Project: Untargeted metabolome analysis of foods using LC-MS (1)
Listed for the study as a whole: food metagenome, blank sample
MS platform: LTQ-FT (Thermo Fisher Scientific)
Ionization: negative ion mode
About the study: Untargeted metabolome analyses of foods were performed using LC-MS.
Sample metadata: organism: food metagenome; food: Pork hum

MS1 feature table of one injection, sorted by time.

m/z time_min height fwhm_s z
773.258 19.32 5.9e4 13 1
809.235 19.32 4.8e4 13 1
527.103 19.32 4.5e4 13 1
497.114 19.32 1.9e4 11 1
541.140 19.32 1.8e4 13 1
689.156 19.32 1.4e4 13 1
533.091 19.32 1.4e4 13 -
661.232 19.32 1.4e4 11 -
576.180 19.32 1.3e4 13 1
777.173 19.32 1.2e4 13 1
487.085 19.32 1.2e4 13 1
571.131 19.35 4.0e4 11 1
752.241 19.39 2.0e4 18 1
587.126 19.42 3.0e4 11 1
551.183 19.42 2.0e4 47 1
441.101 19.46 1.8e4 45 1
723.233 19.46 1.3e4 44 1
389.130 19.50 1.6e4 51 -
325.032 19.61 1.8e4 22 -
318.061 19.61 1.4e4 15 -
282.084 19.64 3.3e4 15 1
640.197 19.64 1.9e4 10 -
379.087 19.64 1.8e4 13 -
615.095 19.64 1.7e4 10 -
593.113 19.68 7.2e4 19 1
596.171 19.68 4.5e4 11 1
915.264 19.68 3.9e4 19 1
615.121 19.68 1.9e4 26 -
901.269 19.68 1.6e4 15 1
648.142 19.68 1.5e4 15 -
861.193 19.71 7.2e4 18 1
1086.328 19.71 6.7e4 13 1
901.213 19.71 4.4e4 15 1
365.050 19.71 3.4e4 21 1
964.836 19.71 3.2e4 18 -
1375.378 19.71 3.1e4 13 1
313.079 19.71 3.1e4 18 -
535.141 19.71 3.0e4 17 1
962.257 19.71 2.8e4 17 -
449.153 19.71 2.7e4 19 1
562.076 19.71 2.6e4 18 -
612.651 19.71 2.5e4 19 -
773.259 19.71 2.5e4 19 1
967.429 19.71 2.4e4 15 -
1124.129 19.71 2.4e4 15 -
934.306 19.71 2.4e4 11 1
959.691 19.71 2.1e4 17 -
516.978 19.71 1.9e4 18 -
883.202 19.71 1.9e4 16 -
1129.276 19.71 1.7e4 15 1
1147.370 19.71 1.7e4 16 1
717.233 19.71 1.6e4 13 -
1041.341 19.71 1.6e4 15 1
1165.254 19.71 1.6e4 16 1
335.061 19.71 1.5e4 22 -
268.071 19.71 1.5e4 15 -
966.131 19.71 1.4e4 15 -
847.074 19.71 1.4e4 19 -
846.078 19.71 1.3e4 19 -
682.207 19.71 1.3e4 18 -
1339.400 19.75 7.6e4 11 1
1093.299 19.75 6.1e4 11 1
843.105 19.75 3.1e4 19 -
562.955 19.75 2.8e4 18 -
614.744 19.75 2.8e4 19 -
750.211 19.75 2.7e4 19 -
517.721 19.75 2.6e4 19 -
795.185 19.75 2.6e4 18 1
519.215 19.75 2.6e4 18 1
1120.629 19.75 2.5e4 18 -
1169.295 19.75 2.5e4 13 1
747.096 19.75 2.4e4 18 -
677.026 19.75 2.4e4 19 -
675.755 19.75 2.3e4 18 -
748.650 19.75 2.2e4 18 -
561.200 19.75 2.1e4 19 -
1127.650 19.75 2.0e4 15 -
560.326 19.75 2.0e4 18 -
673.227 19.75 1.9e4 18 -
1122.375 19.75 1.9e4 15 -
563.837 19.75 1.8e4 18 -
1361.383 19.75 1.8e4 13 1
610.573 19.75 1.7e4 19 -
923.195 19.75 1.6e4 18 1
668.192 19.75 1.6e4 16 -
1125.886 19.75 1.5e4 15 -
481.137 19.75 1.4e4 19 -
1202.388 19.75 1.3e4 9 1
483.723 19.75 1.3e4 17 -
615.795 19.75 1.2e4 19 -
921.263 19.79 2.0e4 14 1
598.150 19.79 1.6e4 16 -
573.110 19.79 1.4e4 15 -
267.070 19.79 1.3e4 13 -
655.113 19.79 1.2e4 21 -
675.163 19.83 2.9e4 16 1
407.082 19.87 2.6e4 18 1
647.182 19.87 2.2e4 28 -
754.229 19.87 1.7e4 11 -
461.151 19.97 5.0e4 23 1
